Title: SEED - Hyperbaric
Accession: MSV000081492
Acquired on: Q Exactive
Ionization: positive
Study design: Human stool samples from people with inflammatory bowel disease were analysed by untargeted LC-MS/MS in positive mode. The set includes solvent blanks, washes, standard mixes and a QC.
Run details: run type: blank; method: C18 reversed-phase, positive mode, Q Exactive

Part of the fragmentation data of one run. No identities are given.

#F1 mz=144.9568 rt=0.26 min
mz: [84.960, 122.019, 102.970, 120.981, 99.044, 121.966]
relInt: [100.0, 45.8, 23.2, 12.7, 6.0, 4.3]

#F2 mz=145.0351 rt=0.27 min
mz: [84.960, 122.019, 102.970, 120.981, 99.044, 121.966, 97.008]
relInt: [100.0, 49.8, 27.2, 12.2, 7.6, 7.0, 4.2]

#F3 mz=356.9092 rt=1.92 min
mz: [90.977, 220.935, 288.922, 120.081, 74.109]
relInt: [100.0, 68.2, 30.1, 7.4, 4.3]

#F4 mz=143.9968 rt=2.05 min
mz: [79.018, 84.960, 88.023, 102.970, 122.019, 70.013, 121.966, 56.965, 120.981]
relInt: [100.0, 73.3, 65.3, 19.0, 17.8, 11.9, 11.4, 10.5, 9.5]

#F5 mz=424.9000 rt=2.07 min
mz: [90.977, 220.934, 288.922]
relInt: [100.0, 61.6, 35.8]

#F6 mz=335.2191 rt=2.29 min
mz: [335.219, 90.977, 158.964, 171.926, 85.045, 120.083, 69.906, 62.982]
relInt: [100.0, 34.8, 10.7, 5.5, 4.2, 4.0, 3.6, 3.5]

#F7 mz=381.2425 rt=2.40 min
mz: [381.244, 90.977, 300.675, 161.089, 142.966, 120.104, 209.875, 131.908, 62.917]
relInt: [100.0, 11.7, 6.1, 4.8, 4.8, 4.6, 4.6, 4.5, 3.9]

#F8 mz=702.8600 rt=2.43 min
mz: [226.952, 158.964, 90.977, 362.928, 184.074]
relInt: [100.0, 57.7, 52.6, 6.0, 4.6]

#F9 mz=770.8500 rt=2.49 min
mz: [226.952, 158.964, 90.977, 362.927, 430.913]
relInt: [100.0, 64.4, 52.8, 12.5, 4.8]

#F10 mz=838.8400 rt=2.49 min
mz: [226.952, 158.964, 90.977, 362.926, 430.912, 367.189, 563.514, 175.876]
relInt: [100.0, 42.2, 36.5, 15.4, 8.7, 4.4, 4.4, 4.3]

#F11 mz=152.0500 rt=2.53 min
mz: [88.004, 152.047, 97.009, 59.073, 87.004, 58.065, 115.964, 111.020, 89.002, 100.014]
relInt: [100.0, 98.7, 63.7, 31.0, 24.4, 23.7, 23.0, 21.7, 19.0, 17.3]

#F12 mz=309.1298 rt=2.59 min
mz: [309.130, 90.977, 65.091, 112.087, 67.936]
relInt: [100.0, 10.4, 4.5, 3.9, 3.6]

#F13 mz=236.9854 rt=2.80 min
mz: [129.987, 62.982, 113.060, 114.115]
relInt: [100.0, 69.5, 12.5, 5.7]

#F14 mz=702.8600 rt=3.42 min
mz: [226.952, 90.977, 158.964, 362.928, 283.032, 521.419, 123.028]
relInt: [100.0, 57.6, 48.1, 11.7, 7.1, 6.7, 5.6]

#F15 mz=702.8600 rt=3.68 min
mz: [226.952, 158.964, 90.977, 362.924, 564.128, 215.038, 572.200, 237.058]
relInt: [100.0, 68.8, 56.8, 6.5, 5.5, 5.2, 5.1, 5.1]

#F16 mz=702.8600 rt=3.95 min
mz: [226.951, 90.977, 158.964, 362.925, 566.941, 338.795, 360.194, 266.832, 124.135, 82.937]
relInt: [100.0, 87.5, 65.0, 8.3, 6.5, 6.0, 5.7, 5.7, 5.6, 5.0]

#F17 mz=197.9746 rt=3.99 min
mz: [62.982, 129.988, 90.977, 82.976, 80.072, 65.001, 51.938]
relInt: [100.0, 83.4, 8.9, 6.5, 6.3, 5.7, 5.6]

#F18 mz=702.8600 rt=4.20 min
mz: [226.952, 158.964, 90.977, 362.924, 233.257, 194.202, 263.991, 425.251]
relInt: [100.0, 67.6, 52.1, 7.0, 4.8, 4.8, 4.6, 4.5]

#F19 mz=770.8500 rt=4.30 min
mz: [226.952, 158.964, 90.977, 315.261, 270.758, 181.875]
relInt: [100.0, 62.5, 37.7, 7.5, 5.9, 5.7]

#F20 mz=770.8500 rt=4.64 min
mz: [226.952, 158.964, 90.976, 362.926, 475.537, 469.731, 572.281, 578.976, 167.044, 112.932]
relInt: [100.0, 63.0, 50.6, 7.7, 7.3, 7.0, 6.8, 6.5, 6.4, 6.3]

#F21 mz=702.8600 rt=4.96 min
mz: [226.951, 90.977, 158.964, 362.927, 264.762, 61.911, 469.863]
relInt: [100.0, 66.9, 62.3, 20.6, 4.9, 4.3, 4.2]

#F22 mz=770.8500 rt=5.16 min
mz: [226.952, 158.964, 90.977, 362.925, 242.055, 646.585, 423.198, 134.108, 462.936, 221.219]
relInt: [100.0, 52.3, 42.1, 10.1, 4.9, 4.8, 4.8, 4.6, 4.5, 4.2]

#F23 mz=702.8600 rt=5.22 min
mz: [226.952, 158.964, 90.977, 488.114, 362.926, 346.869]
relInt: [100.0, 69.5, 46.4, 4.9, 4.5, 4.3]

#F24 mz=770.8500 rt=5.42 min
mz: [226.952, 158.964, 90.976, 294.937, 717.872, 680.302, 505.725, 453.688, 154.025, 92.885]
relInt: [100.0, 65.7, 44.8, 7.2, 6.5, 6.4, 6.4, 6.1, 5.9, 4.9]

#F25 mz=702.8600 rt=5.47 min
mz: [226.952, 158.964, 90.977, 362.927, 324.836]
relInt: [100.0, 78.3, 65.5, 16.8, 4.7]

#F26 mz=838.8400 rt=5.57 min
mz: [226.952, 158.964, 90.977, 362.929, 430.917, 510.705, 282.787, 602.977, 202.196, 144.050]
relInt: [100.0, 46.3, 37.9, 9.7, 7.5, 6.8, 6.3, 6.2, 6.0, 6.0]

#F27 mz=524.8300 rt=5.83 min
mz: [184.889, 252.876, 320.864]
relInt: [100.0, 67.0, 35.9]

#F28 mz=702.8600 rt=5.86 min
mz: [226.952, 158.964, 90.977, 362.927]
relInt: [100.0, 59.9, 49.4, 13.3]

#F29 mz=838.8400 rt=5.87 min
mz: [226.952, 158.964, 90.977, 362.927, 430.914]
relInt: [100.0, 58.0, 43.2, 18.8, 10.0]

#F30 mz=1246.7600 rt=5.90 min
mz: [226.952, 158.964, 90.977, 362.926, 430.914]
relInt: [100.0, 45.9, 38.9, 12.8, 8.2]

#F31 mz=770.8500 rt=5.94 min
mz: [226.952, 158.964, 90.977, 362.927, 430.915]
relInt: [100.0, 50.4, 43.1, 13.4, 5.7]

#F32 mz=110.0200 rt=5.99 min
mz: [87.004, 96.009, 88.004, 97.010, 77.999, 86.006]
relInt: [100.0, 13.4, 12.7, 8.7, 6.6, 4.1]

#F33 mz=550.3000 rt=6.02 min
mz: [90.977, 158.964, 226.953, 346.791, 516.104, 275.192, 190.040, 194.958, 115.928]
relInt: [100.0, 67.3, 43.8, 13.3, 6.6, 5.9, 5.7, 5.5, 5.1]

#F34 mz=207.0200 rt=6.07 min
mz: [115.964, 133.975, 184.002, 165.991, 116.972, 156.991]
relInt: [100.0, 38.6, 13.0, 7.7, 5.1, 5.1]

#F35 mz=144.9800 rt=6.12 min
mz: [121.966, 62.929, 103.956]
relInt: [100.0, 17.4, 12.6]

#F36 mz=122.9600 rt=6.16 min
mz: [79.018, 88.023, 56.965, 70.013]
relInt: [100.0, 51.7, 31.8, 13.6]

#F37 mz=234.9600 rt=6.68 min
mz: [193.930, 211.941, 113.964, 84.960, 210.951, 188.925, 131.974, 155.975, 228.961, 117.998]
relInt: [100.0, 99.0, 51.0, 49.5, 46.1, 39.3, 30.3, 26.6, 23.8, 7.9]

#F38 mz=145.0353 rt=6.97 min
mz: [84.960, 122.019, 121.966, 102.970, 120.981, 62.929, 99.044, 103.956]
relInt: [100.0, 53.0, 45.7, 26.8, 13.4, 6.5, 4.5, 4.3]

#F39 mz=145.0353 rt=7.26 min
mz: [84.960, 122.019, 121.966, 102.970, 120.981, 97.008, 99.044]
relInt: [100.0, 58.3, 25.4, 25.1, 13.0, 5.2, 4.7]

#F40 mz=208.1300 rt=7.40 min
mz: [84.960, 149.060, 208.133, 143.997, 184.969, 125.986, 203.939, 102.970, 167.978, 58.066]
relInt: [100.0, 45.7, 44.1, 43.5, 16.9, 14.0, 13.5, 13.4, 6.4, 6.2]

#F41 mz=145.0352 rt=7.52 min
mz: [84.960, 122.019, 102.970, 121.966, 120.981, 97.008, 99.044]
relInt: [100.0, 63.4, 24.5, 17.1, 13.4, 4.7, 4.4]

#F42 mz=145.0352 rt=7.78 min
mz: [84.960, 122.019, 102.970, 120.981, 121.966, 97.008]
relInt: [100.0, 65.0, 24.0, 12.6, 12.1, 4.5]

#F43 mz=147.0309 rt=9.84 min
mz: [124.015, 123.964, 88.953, 84.960, 97.008, 122.019, 142.026, 84.081, 102.970, 106.963]
relInt: [100.0, 37.0, 31.2, 20.7, 17.3, 16.0, 15.0, 9.8, 8.6, 7.3]

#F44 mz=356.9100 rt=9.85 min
mz: [90.977, 220.935, 288.922, 242.212, 230.102, 95.043, 65.065, 107.079, 98.129]
relInt: [100.0, 62.8, 11.6, 7.1, 6.4, 5.8, 5.7, 5.4, 5.4]

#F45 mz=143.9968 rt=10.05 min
mz: [79.018, 84.960, 88.023, 102.970, 122.019, 121.966, 56.965, 120.981, 70.013]
relInt: [100.0, 97.7, 66.9, 24.5, 24.4, 14.3, 13.4, 12.7, 12.5]

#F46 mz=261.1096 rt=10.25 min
mz: [261.109, 90.977, 68.919]
relInt: [100.0, 45.3, 1.8]

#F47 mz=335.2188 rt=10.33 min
mz: [335.219, 90.977, 158.964, 80.948, 97.101, 191.196, 117.896]
relInt: [100.0, 51.4, 26.1, 9.0, 6.6, 6.4, 6.3]

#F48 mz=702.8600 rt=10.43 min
mz: [226.951, 158.964, 90.977, 362.927, 226.972, 184.074]
relInt: [100.0, 50.9, 47.9, 12.4, 5.3, 4.3]

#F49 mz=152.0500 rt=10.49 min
mz: [88.004, 152.047, 97.010, 115.964, 59.073, 87.004, 58.066, 133.975, 111.020, 100.015]
relInt: [100.0, 97.0, 66.0, 32.3, 31.7, 31.2, 21.9, 19.1, 17.8, 16.9]

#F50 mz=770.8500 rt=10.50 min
mz: [226.952, 158.964, 90.977, 362.927, 430.916]
relInt: [100.0, 57.7, 39.8, 19.2, 4.7]

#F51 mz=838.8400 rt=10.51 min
mz: [226.951, 158.964, 90.977, 362.926, 430.917, 538.963, 485.589]
relInt: [100.0, 52.2, 33.6, 15.4, 4.6, 4.2, 4.1]

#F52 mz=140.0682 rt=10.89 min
mz: [140.068, 74.097, 116.972, 98.096]
relInt: [100.0, 58.3, 11.0, 10.8]

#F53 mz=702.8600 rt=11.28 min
mz: [226.951, 158.965, 90.977, 325.226, 493.809, 274.743, 98.972, 67.976, 187.135]
relInt: [100.0, 61.8, 58.4, 8.3, 7.6, 7.6, 7.3, 7.0, 6.5]

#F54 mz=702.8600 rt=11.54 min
mz: [226.952, 90.977, 158.964, 362.928, 535.778, 154.835]
relInt: [100.0, 56.0, 40.8, 7.7, 6.1, 4.8]

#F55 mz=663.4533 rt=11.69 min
mz: [495.266, 439.202, 551.328, 383.141, 57.070, 327.077, 607.395, 496.269, 486.324, 298.732]
relInt: [100.0, 53.2, 48.3, 42.1, 35.8, 32.2, 14.0, 10.7, 7.9, 7.6]

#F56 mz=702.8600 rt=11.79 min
mz: [226.952, 90.977, 158.964, 362.926, 294.938, 218.131, 178.217]
relInt: [100.0, 53.3, 50.0, 6.6, 5.1, 4.3, 4.1]
